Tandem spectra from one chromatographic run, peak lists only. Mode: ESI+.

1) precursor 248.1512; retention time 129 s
ProductMz          RelativeIntensity
-------------------------------------
84.079             10
112.113            9
120.057            10
155.116            17
210.069            8
225.091            87
227.148            13
229.203            30
230.207            10
248.150            100

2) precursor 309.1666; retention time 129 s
ProductMz          RelativeIntensity
-------------------------------------
86.097             22
164.049            13
237.093            10
279.076            10
290.121            14
292.119            12
293.766            12
299.186            14
300.200            14
309.170            100

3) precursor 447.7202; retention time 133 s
ProductMz          RelativeIntensity
-------------------------------------
167.089            23
178.060            33
195.086            32
244.126            100
308.177            18
374.687            23
445.150            16
445.271            19
446.209            17
447.721            37

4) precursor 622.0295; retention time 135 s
ProductMz          RelativeIntensity
-------------------------------------
200.119            8
205.121            8
245.935            8
270.140            8
413.971            8
427.087            8
455.987            9
540.003            14
619.347            13
622.031            100

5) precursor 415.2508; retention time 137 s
ProductMz          RelativeIntensity
-------------------------------------
86.096             53
133.085            23
176.106            19
215.137            62
221.131            27
224.094            22
229.147            23
413.153            24
413.262            38
415.252            100

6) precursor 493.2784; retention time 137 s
ProductMz          RelativeIntensity
-------------------------------------
130.049            13
148.038            14
189.030            8
247.078            8
251.070            7
265.087            20
275.066            15
279.133            8
350.103            9
493.282            100

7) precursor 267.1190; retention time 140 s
ProductMz          RelativeIntensity
-------------------------------------
156.065            6
221.131            7
223.007            6
229.051            9
239.145            8
242.156            6
245.032            6
246.175            6
254.758            6
267.119            100

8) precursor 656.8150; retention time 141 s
ProductMz          RelativeIntensity
-------------------------------------
136.073            37
182.078            28
230.113            100
246.123            37
253.085            28
405.178            27
581.229            29
653.297            40
654.301            46
656.815            99

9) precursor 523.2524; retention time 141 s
ProductMz          RelativeIntensity
-------------------------------------
86.096             77
129.103            95
167.086            67
229.156            73
236.103            73
279.178            100
295.118            85
515.785            75
520.302            100
520.777            96

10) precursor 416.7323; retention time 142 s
ProductMz          RelativeIntensity
-------------------------------------
136.074            8
141.101            10
147.110            12
159.078            10
159.092            14
187.108            10
272.173            7
288.114            20
333.192            9
416.733            100

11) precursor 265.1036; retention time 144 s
ProductMz          RelativeIntensity
-------------------------------------
151.043            13
182.030            15
186.072            15
195.137            16
197.132            18
199.049            19
220.107            11
230.125            13
245.110            12
265.104            100

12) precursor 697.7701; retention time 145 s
ProductMz          RelativeIntensity
-------------------------------------
86.098             12
120.082            12
171.079            10
182.044            21
219.133            16
229.113            13
694.256            14
694.348            32
695.348            18
697.770            100

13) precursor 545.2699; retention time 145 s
ProductMz          RelativeIntensity
-------------------------------------
120.081            32
187.109            45
284.158            100
285.161            26
359.175            17
507.494            17
508.003            17
542.238            18
543.246            19
545.265            34

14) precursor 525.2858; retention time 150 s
ProductMz          RelativeIntensity
-------------------------------------
116.069            9
129.099            14
187.107            11
300.191            10
454.164            9
507.155            9
522.200            11
523.206            11
523.251            9
525.284            100

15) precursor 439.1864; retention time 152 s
ProductMz          RelativeIntensity
-------------------------------------
147.044            65
201.055            32
204.104            23
206.118            18
256.058            14
292.202            59
323.087            20
422.154            16
425.242            16
439.185            100

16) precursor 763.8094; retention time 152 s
ProductMz          RelativeIntensity
-------------------------------------
195.106            18
399.225            20
602.808            21
687.819            19
748.231            19
760.300            19
761.214            23
761.386            43
762.303            39
763.803            100

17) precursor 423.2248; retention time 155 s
ProductMz          RelativeIntensity
-------------------------------------
86.097             16
120.080            100
130.083            9
132.101            7
177.105            10
201.123            29
229.118            15
279.170            23
292.130            39
423.227            31

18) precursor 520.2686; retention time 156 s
ProductMz          RelativeIntensity
-------------------------------------
86.098             18
120.080            26
159.088            28
187.093            24
206.114            32
211.147            17
260.149            29
288.128            19
518.221            19
520.269            100

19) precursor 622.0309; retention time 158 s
ProductMz          RelativeIntensity
-------------------------------------
136.073            6
187.104            7
197.132            6
212.914            7
216.091            5
292.126            5
618.815            6
619.356            8
620.299            6
622.029            100

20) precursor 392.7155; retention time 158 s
ProductMz          RelativeIntensity
-------------------------------------
120.079            52
121.083            8
187.144            8
249.121            16
277.114            10
294.178            18
369.133            8
383.713            9
390.200            14
392.714            100

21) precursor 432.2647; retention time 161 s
ProductMz          RelativeIntensity
-------------------------------------
86.098             65
87.099             21
136.076            62
147.046            22
147.112            20
187.108            36
249.159            46
260.198            22
430.313            17
432.265            100

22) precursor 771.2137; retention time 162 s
ProductMz          RelativeIntensity
-------------------------------------
175.038            37
207.064            68
333.077            15
651.168            28
681.187            25
705.194            16
735.208            16
753.205            29
754.213            18
771.214            100

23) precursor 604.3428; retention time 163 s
ProductMz          RelativeIntensity
-------------------------------------
120.081            12
129.101            9
198.089            9
261.148            6
292.136            9
335.173            12
363.167            6
601.354            6
602.335            10
604.344            100

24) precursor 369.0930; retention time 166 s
ProductMz          RelativeIntensity
-------------------------------------
131.078            19
164.068            15
226.113            11
286.062            13
324.121            14
338.669            12
367.164            20
367.211            16
367.259            13
369.097            100

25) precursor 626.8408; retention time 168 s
ProductMz          RelativeIntensity
-------------------------------------
255.147            11
296.199            9
323.176            10
423.238            10
577.307            28
623.310            9
624.036            10
624.342            13
625.327            10
626.841            100

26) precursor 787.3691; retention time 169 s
ProductMz          RelativeIntensity
-------------------------------------
159.091            12
188.068            11
205.088            12
538.296            11
614.308            11
778.374            11
779.356            12
784.442            15
785.338            11
787.370            100

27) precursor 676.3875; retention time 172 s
ProductMz          RelativeIntensity
-------------------------------------
86.099             7
173.128            39
201.121            30
314.207            20
327.166            9
345.172            15
440.249            8
458.255            16
571.351            18
676.386            100

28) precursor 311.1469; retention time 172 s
ProductMz          RelativeIntensity
-------------------------------------
84.077             12
86.093             29
107.047            32
141.048            15
183.123            17
273.083            17
283.104            13
287.122            12
309.135            15
311.146            100

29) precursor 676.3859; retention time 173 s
ProductMz          RelativeIntensity
-------------------------------------
86.096             14
173.128            35
201.120            29
314.208            16
345.177            20
353.215            14
440.253            17
458.261            37
560.409            12
676.388            100

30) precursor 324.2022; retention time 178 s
ProductMz          RelativeIntensity
-------------------------------------
113.058            100
114.058            13
132.109            7
149.102            7
232.218            8
246.114            7
273.077            7
289.214            7
291.106            7
307.170            46

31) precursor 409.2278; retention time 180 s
ProductMz          RelativeIntensity
-------------------------------------
86.101             12
120.080            15
136.073            19
195.082            17
212.106            16
229.151            42
295.142            21
343.685            23
407.194            100
409.223            20

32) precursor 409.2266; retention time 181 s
ProductMz          RelativeIntensity
-------------------------------------
136.077            23
181.091            10
199.177            10
229.157            48
251.104            12
323.137            10
391.208            12
407.151            20
407.193            100
409.224            10

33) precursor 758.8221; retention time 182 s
ProductMz          RelativeIntensity
-------------------------------------
120.080            25
202.051            19
261.030            23
401.142            20
428.186            22
452.693            21
538.260            31
755.328            20
756.337            22
758.816            100

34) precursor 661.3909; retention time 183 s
ProductMz          RelativeIntensity
-------------------------------------
120.079            28
187.109            18
215.137            51
233.166            29
258.113            19
287.117            17
302.173            17
360.230            17
658.333            16
661.388            100

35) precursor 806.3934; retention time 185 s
ProductMz          RelativeIntensity
-------------------------------------
213.086            9
230.110            56
253.096            12
312.169            9
536.281            8
802.326            9
803.249            9
804.296            9
804.389            9
806.395            100

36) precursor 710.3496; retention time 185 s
ProductMz          RelativeIntensity
-------------------------------------
130.063            25
159.089            39
246.125            31
260.141            22
270.113            22
288.139            26
292.129            32
393.171            43
707.859            23
710.350            100

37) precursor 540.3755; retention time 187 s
ProductMz          RelativeIntensity
-------------------------------------
185.164            14
213.159            29
229.154            100
230.158            15
312.225            12
328.220            11
498.493            11
507.495            13
537.274            6
540.370            34

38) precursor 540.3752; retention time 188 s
ProductMz          RelativeIntensity
-------------------------------------
86.099             32
136.073            19
170.059            19
213.157            36
229.156            100
328.225            33
451.489            20
498.494            42
538.292            19
540.381            85

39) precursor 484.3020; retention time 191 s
ProductMz          RelativeIntensity
-------------------------------------
86.094             5
121.102            5
136.076            5
251.177            6
429.222            5
439.294            11
482.205            5
482.237            5
482.285            6
484.299            100

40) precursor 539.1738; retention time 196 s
ProductMz          RelativeIntensity
-------------------------------------
107.051            40
419.111            33
467.134            30
485.144            61
498.486            30
503.152            100
507.505            61
510.003            29
521.166            58
539.174            69

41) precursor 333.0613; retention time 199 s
ProductMz          RelativeIntensity
-------------------------------------
120.079            20
133.065            42
149.059            50
179.039            18
307.003            16
315.118            14
325.226            22
331.127            16
331.227            26
333.065            100

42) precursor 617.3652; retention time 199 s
ProductMz          RelativeIntensity
-------------------------------------
86.096             33
120.078            14
177.103            31
187.107            100
205.096            33
300.194            11
318.177            71
431.268            78
432.273            29
617.368            52

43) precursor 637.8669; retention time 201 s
ProductMz          RelativeIntensity
-------------------------------------
86.097             20
185.163            11
199.178            23
227.175            26
321.144            20
326.243            32
588.377            21
635.349            20
635.828            15
637.867            100

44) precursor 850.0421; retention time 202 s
ProductMz          RelativeIntensity
-------------------------------------
215.132            5
523.955            5
675.983            15
808.000            100
809.005            24
846.790            7
846.944            8
847.442            7
848.367            5
850.047            49

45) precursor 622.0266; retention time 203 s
ProductMz          RelativeIntensity
-------------------------------------
112.086            8
120.076            8
235.108            7
245.937            13
321.181            6
331.948            6
353.959            7
476.001            6
540.009            8
622.029            100

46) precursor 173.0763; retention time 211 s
ProductMz          RelativeIntensity
-------------------------------------
87.069             7
118.908            4
120.980            5
123.040            9
128.004            9
149.937            9
150.009            51
152.017            7
168.904            6
173.075            100

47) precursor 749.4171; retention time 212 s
ProductMz          RelativeIntensity
-------------------------------------
157.135            43
185.127            33
256.167            16
343.194            27
396.228            21
414.233            35
527.317            34
528.321            19
674.384            21
749.419            100

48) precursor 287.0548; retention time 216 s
ProductMz          RelativeIntensity
-------------------------------------
152.050            5
198.990            6
216.051            5
242.055            6
244.191            6
253.048            7
265.078            7
281.083            5
285.082            5
287.054            100

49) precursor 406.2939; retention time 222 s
ProductMz          RelativeIntensity
-------------------------------------
160.116            22
161.143            19
169.087            19
179.104            21
223.060            19
255.204            24
353.242            46
388.290            25
389.263            27
406.289            100

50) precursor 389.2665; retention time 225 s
ProductMz          RelativeIntensity
-------------------------------------
86.097             64
118.126            46
133.102            32
147.077            43
157.104            32
253.199            24
353.249            100
369.750            26
371.255            60
387.191            31

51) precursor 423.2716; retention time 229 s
ProductMz          RelativeIntensity
-------------------------------------
86.097             31
157.098            23
171.114            35
197.132            42
209.127            32
351.227            48
369.242            100
387.254            84
405.264            99
423.275            74

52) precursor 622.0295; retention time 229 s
ProductMz          RelativeIntensity
-------------------------------------
121.098            6
164.964            5
245.937            6
433.997            7
475.990            6
540.000            6
559.022            7
619.269            8
620.318            6
622.028            100

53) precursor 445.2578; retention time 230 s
ProductMz          RelativeIntensity
-------------------------------------
118.084            6
132.083            8
144.180            6
271.200            6
353.247            10
355.114            6
371.270            13
401.144            6
443.246            8
445.257            100

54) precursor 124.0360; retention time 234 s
ProductMz          RelativeIntensity
-------------------------------------
82.018             100
84.952             49
112.029            83
113.963            60

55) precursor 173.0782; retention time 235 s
ProductMz          RelativeIntensity
-------------------------------------
113.021            8
113.034            10
122.021            10
132.003            23
140.062            10
143.996            8
149.993            8
150.021            10
169.043            12
173.076            100

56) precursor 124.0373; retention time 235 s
ProductMz          RelativeIntensity
-------------------------------------
84.961             17
100.024            30
124.036            100

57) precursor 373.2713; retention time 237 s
ProductMz          RelativeIntensity
-------------------------------------
119.087            26
129.063            15
159.117            23
211.143            28
254.204            17
337.255            19
353.242            22
355.263            38
356.266            15
373.275            100

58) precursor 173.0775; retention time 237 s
ProductMz          RelativeIntensity
-------------------------------------
104.004            8
132.004            5
145.000            8
146.986            6
148.047            6
150.015            100
151.932            5
167.025            6
167.951            11
173.078            44

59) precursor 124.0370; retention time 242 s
ProductMz          RelativeIntensity
-------------------------------------
91.015             20
112.027            17
124.040            100

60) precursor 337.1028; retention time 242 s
ProductMz          RelativeIntensity
-------------------------------------
153.124            16
159.067            14
166.083            15
212.136            14
285.793            20
297.120            16
301.234            14
306.125            19
335.235            20
337.107            100

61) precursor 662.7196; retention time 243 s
ProductMz          RelativeIntensity
-------------------------------------
174.130            12
284.140            13
399.279            14
612.190            12
614.157            16
648.722            16
654.223            26
659.353            20
660.340            18
662.714            100

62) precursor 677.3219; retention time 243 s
ProductMz          RelativeIntensity
-------------------------------------
109.029            47
127.039            80
169.051            32
187.061            88
247.081            100
248.086            27
421.354            27
439.353            76
629.256            31
675.378            28

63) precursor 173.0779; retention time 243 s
ProductMz          RelativeIntensity
-------------------------------------
85.103             9
102.950            9
125.004            11
132.003            8
140.039            11
150.015            27
151.937            12
166.986            9
171.014            17
173.077            100

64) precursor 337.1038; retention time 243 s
ProductMz          RelativeIntensity
-------------------------------------
146.025            12
147.084            14
148.948            12
182.090            14
212.956            11
278.089            11
300.060            12
318.177            11
334.149            13
337.101            100

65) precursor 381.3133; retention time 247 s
ProductMz          RelativeIntensity
-------------------------------------
115.051            13
115.084            15
157.104            20
187.134            18
189.052            13
219.063            19
361.277            21
363.306            17
364.300            30
381.314            100

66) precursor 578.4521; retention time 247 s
ProductMz          RelativeIntensity
-------------------------------------
86.095             13
173.021            10
229.147            8
487.285            12
542.431            11
560.452            12
561.255            8
576.273            8
576.341            23
578.452            100

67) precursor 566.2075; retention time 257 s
ProductMz          RelativeIntensity
-------------------------------------
409.201            11
410.211            9
427.214            59
445.223            67
446.232            15
463.243            10
464.239            11
525.187            26
543.191            100
544.202            13

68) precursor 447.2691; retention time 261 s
ProductMz          RelativeIntensity
-------------------------------------
116.069            7
243.139            7
395.290            9
398.163            8
411.287            8
444.160            7
444.785            8
445.281            9
445.711            6
447.273            100

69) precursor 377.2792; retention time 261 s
ProductMz          RelativeIntensity
-------------------------------------
166.058            16
175.042            13
206.086            16
213.159            14
342.242            20
357.283            18
359.268            24
375.189            25
375.281            26
377.275            100

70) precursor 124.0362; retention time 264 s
ProductMz          RelativeIntensity
-------------------------------------
79.054             28
81.047             29
83.057             39
115.027            26
115.962            19
124.038            100

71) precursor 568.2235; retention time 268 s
ProductMz          RelativeIntensity
-------------------------------------
393.215            13
411.221            35
429.229            20
447.244            19
465.257            11
509.186            11
527.196            39
528.201            11
545.207            100
546.211            11

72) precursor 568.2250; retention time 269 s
ProductMz          RelativeIntensity
-------------------------------------
393.212            19
411.221            40
412.223            16
429.231            31
447.241            26
469.289            11
527.198            88
545.208            100
546.213            16
565.294            11

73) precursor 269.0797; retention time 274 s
ProductMz          RelativeIntensity
-------------------------------------
83.083             8
134.013            9
197.051            14
213.084            9
225.055            12
226.060            16
230.078            10
237.052            12
258.132            10
269.082            100

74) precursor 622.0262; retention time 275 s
ProductMz          RelativeIntensity
-------------------------------------
177.056            5
267.937            7
331.957            4
368.075            4
413.960            5
475.994            11
477.993            5
540.009            5
597.277            4
622.030            100

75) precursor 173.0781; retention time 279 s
ProductMz          RelativeIntensity
-------------------------------------
113.963            12
131.991            10
139.077            11
140.007            14
145.106            18
148.975            7
150.013            83
150.994            13
173.077            100

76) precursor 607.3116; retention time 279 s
ProductMz          RelativeIntensity
-------------------------------------
148.077            52
150.094            14
166.086            100
168.103            23
291.170            60
293.188            26
294.188            13
604.372            16
605.333            19
607.309            64

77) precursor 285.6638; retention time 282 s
ProductMz          RelativeIntensity
-------------------------------------
197.115            17
206.114            21
215.121            50
224.124            100
233.130            51
242.138            28
260.147            41
269.153            14
272.155            52
274.152            29

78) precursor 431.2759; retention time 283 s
ProductMz          RelativeIntensity
-------------------------------------
161.130            12
212.110            12
307.259            11
336.206            13
355.262            21
373.261            18
374.273            13
411.281            11
429.252            15
431.278            100

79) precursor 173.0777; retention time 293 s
ProductMz          RelativeIntensity
-------------------------------------
128.946            5
132.003            25
150.004            12
150.028            10
162.000            9
165.128            9
167.947            7
173.077            100

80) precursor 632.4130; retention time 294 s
ProductMz          RelativeIntensity
-------------------------------------
355.261            11
356.265            4
373.273            5
429.229            15
446.277            6
447.243            39
448.248            11
449.248            5
465.250            9
632.413            100

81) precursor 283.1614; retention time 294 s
ProductMz          RelativeIntensity
-------------------------------------
206.110            19
215.118            51
224.122            87
233.129            100
242.139            13
260.142            31
269.214            14
271.126            15
272.153            14
274.152            22

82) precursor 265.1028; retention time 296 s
ProductMz          RelativeIntensity
-------------------------------------
148.074            5
162.129            5
178.105            5
215.118            20
224.124            26
242.152            5
251.154            5
254.150            9
260.149            8
265.104            100

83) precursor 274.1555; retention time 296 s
ProductMz          RelativeIntensity
-------------------------------------
113.967            28
154.991            33
168.083            30
197.104            42
224.124            100
233.125            53
260.143            45
263.145            29
272.156            57
274.152            32

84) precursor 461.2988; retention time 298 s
ProductMz          RelativeIntensity
-------------------------------------
253.187            13
274.138            13
275.148            25
337.176            53
338.168            15
343.260            14
393.238            27
409.758            12
459.326            18
461.297            100

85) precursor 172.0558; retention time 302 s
ProductMz          RelativeIntensity
-------------------------------------
84.960             11
104.008            17
124.994            11
130.010            21
132.009            25
144.001            11
150.014            100
153.025            14
167.953            12
172.053            35

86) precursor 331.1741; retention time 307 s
ProductMz          RelativeIntensity
-------------------------------------
107.086            12
113.060            100
149.059            16
156.098            8
263.120            13
269.160            9
274.971            10
299.132            14
317.677            10
324.726            14

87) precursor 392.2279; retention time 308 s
ProductMz          RelativeIntensity
-------------------------------------
113.059            100
114.064            3
159.112            4
199.149            3
213.158            3
338.265            3
355.260            10
373.272            9
375.196            4
392.225            27

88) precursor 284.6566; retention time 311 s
ProductMz          RelativeIntensity
-------------------------------------
190.090            21
191.034            20
197.087            19
205.100            22
214.111            40
223.118            99
232.123            100
241.130            36
250.134            49
253.135            34

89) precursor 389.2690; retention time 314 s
ProductMz          RelativeIntensity
-------------------------------------
135.115            36
147.118            34
157.104            31
199.146            29
335.239            33
353.245            62
354.256            31
371.256            100
373.274            29
389.263            94

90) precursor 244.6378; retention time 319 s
ProductMz          RelativeIntensity
-------------------------------------
160.061            7
161.129            8
174.101            7
175.082            7
201.099            12
215.121            13
224.124            44
233.129            61
242.095            10
242.135            100

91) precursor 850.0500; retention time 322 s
ProductMz          RelativeIntensity
-------------------------------------
191.175            6
246.977            5
539.161            5
563.972            9
576.352            5
675.990            11
807.909            13
808.006            100
809.001            14
850.049            28

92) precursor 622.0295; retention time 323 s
ProductMz          RelativeIntensity
-------------------------------------
142.940            13
245.940            7
393.220            6
540.007            9
555.729            5
583.274            7
601.267            5
619.323            9
619.390            6
622.028            100

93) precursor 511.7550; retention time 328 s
ProductMz          RelativeIntensity
-------------------------------------
219.176            15
279.036            27
481.090            20
482.092            19
491.236            15
491.739            13
500.244            100
500.748            46
509.349            12
511.759            13

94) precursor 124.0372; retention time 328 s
ProductMz          RelativeIntensity
-------------------------------------
84.042             100

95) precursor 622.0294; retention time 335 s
ProductMz          RelativeIntensity
-------------------------------------
189.162            5
191.182            5
317.225            5
391.974            5
425.221            11
540.006            7
567.758            6
594.843            6
614.721            5
622.029            100

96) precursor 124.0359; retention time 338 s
ProductMz          RelativeIntensity
-------------------------------------
84.958             40
111.026            21
115.945            19
124.038            100

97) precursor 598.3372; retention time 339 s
ProductMz          RelativeIntensity
-------------------------------------
147.060            5
162.055            85
163.056            10
163.148            4
190.052            22
191.050            4
208.059            100
209.059            11
355.262            6
598.340            12

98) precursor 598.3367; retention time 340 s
ProductMz          RelativeIntensity
-------------------------------------
134.061            4
146.057            6
162.055            68
190.049            31
208.059            100
209.060            13
355.262            5
547.284            4
575.288            5
598.341            10

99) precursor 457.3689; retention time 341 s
ProductMz          RelativeIntensity
-------------------------------------
133.103            26
146.026            24
175.149            26
177.164            24
189.160            34
203.177            24
437.305            32
439.322            27
455.304            100
457.370            98

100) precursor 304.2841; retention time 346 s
ProductMz          RelativeIntensity
-------------------------------------
86.057             8
102.057            10
122.079            12
230.118            7
237.135            8
258.290            8
259.199            7
274.151            9
302.270            44
304.286            100

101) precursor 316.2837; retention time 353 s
ProductMz          RelativeIntensity
-------------------------------------
95.086             9
109.100            9
149.061            16
157.124            8
256.141            10
265.141            7
280.261            9
281.236            8
299.238            8
316.286            100

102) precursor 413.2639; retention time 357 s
ProductMz          RelativeIntensity
-------------------------------------
119.086            7
147.114            14
191.134            8
338.951            8
377.275            10
383.297            9
393.258            8
395.288            8
411.321            7
413.267            100

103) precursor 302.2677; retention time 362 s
ProductMz          RelativeIntensity
-------------------------------------
113.058            9
116.071            22
117.076            8
180.073            10
185.071            9
225.105            8
227.092            10
228.961            9
266.124            9
302.266            100

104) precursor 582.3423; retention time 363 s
ProductMz          RelativeIntensity
-------------------------------------
121.103            26
146.060            83
147.060            14
159.115            24
174.055            29
184.124            12
192.064            100
193.069            16
526.181            13
548.767            22

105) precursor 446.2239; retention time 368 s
ProductMz          RelativeIntensity
-------------------------------------
97.028             8
133.098            7
161.131            7
173.135            7
187.059            6
201.166            13
224.020            7
247.084            16
425.209            8
446.222            100

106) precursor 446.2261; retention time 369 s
ProductMz          RelativeIntensity
-------------------------------------
95.082             8
119.083            9
163.146            9
187.061            30
245.189            11
273.023            10
443.368            11
444.322            10
444.349            8
446.224            100

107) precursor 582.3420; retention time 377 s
ProductMz          RelativeIntensity
-------------------------------------
146.060            97
147.064            32
174.054            50
175.054            8
192.064            100
193.058            11
287.159            8
355.268            24
577.128            9
582.343            10

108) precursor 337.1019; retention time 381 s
ProductMz          RelativeIntensity
-------------------------------------
123.076            6
138.993            7
241.182            10
275.150            9
306.179            15
313.184            7
314.197            11
320.256            7
335.211            12
337.106            100

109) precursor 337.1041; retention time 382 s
ProductMz          RelativeIntensity
-------------------------------------
112.028            11
167.050            8
199.133            8
229.150            9
230.103            9
279.168            9
305.216            9
312.196            9
335.218            23
337.105            100

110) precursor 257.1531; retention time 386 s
ProductMz          RelativeIntensity
-------------------------------------
107.087            16
109.103            13
149.135            13
170.077            14
184.093            18
225.131            100
234.136            81
237.143            14
246.148            43
255.153            14

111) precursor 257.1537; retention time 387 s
ProductMz          RelativeIntensity
-------------------------------------
83.084             17
93.070             21
109.102            32
184.092            20
216.124            33
225.132            100
233.135            20
234.138            98
243.143            20
246.147            72

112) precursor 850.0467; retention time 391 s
ProductMz          RelativeIntensity
-------------------------------------
175.059            7
187.060            9
245.939            5
437.193            18
439.361            8
563.964            9
675.976            12
807.997            100
809.001            29
850.049            41

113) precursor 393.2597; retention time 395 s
ProductMz          RelativeIntensity
-------------------------------------
162.104            6
203.180            11
242.028            6
280.200            7
354.212            6
373.313            12
391.190            7
391.310            10
391.343            9
393.262            100

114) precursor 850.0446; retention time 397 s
ProductMz          RelativeIntensity
-------------------------------------
245.949            7
299.931            10
319.930            7
391.249            7
437.197            7
583.977            8
675.981            12
808.000            100
809.007            19
850.052            42

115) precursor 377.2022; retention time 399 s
ProductMz          RelativeIntensity
-------------------------------------
190.986            46
205.189            16
208.994            28
215.177            18
232.981            30
251.005            100
274.021            23
292.036            17
324.013            17
375.303            18

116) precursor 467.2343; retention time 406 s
ProductMz          RelativeIntensity
-------------------------------------
149.128            63
152.987            54
169.051            100
197.035            59
243.024            74
259.044            46
290.109            46
424.346            91
427.355            78
465.280            47

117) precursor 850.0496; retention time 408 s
ProductMz          RelativeIntensity
-------------------------------------
245.933            5
248.920            6
391.245            12
393.260            6
437.193            13
675.981            9
808.002            100
809.007            20
846.496            7
850.048            37

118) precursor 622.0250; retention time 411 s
ProductMz          RelativeIntensity
-------------------------------------
287.073            7
302.312            10
385.161            6
477.984            8
540.001            7
570.506            7
619.370            21
619.414            7
620.412            7
622.025            100

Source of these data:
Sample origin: Mus musculus
Mass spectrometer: maXis
This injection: treatment: control with PIC; material: feces
Dataset: CalTech murine model autism study
Keywords: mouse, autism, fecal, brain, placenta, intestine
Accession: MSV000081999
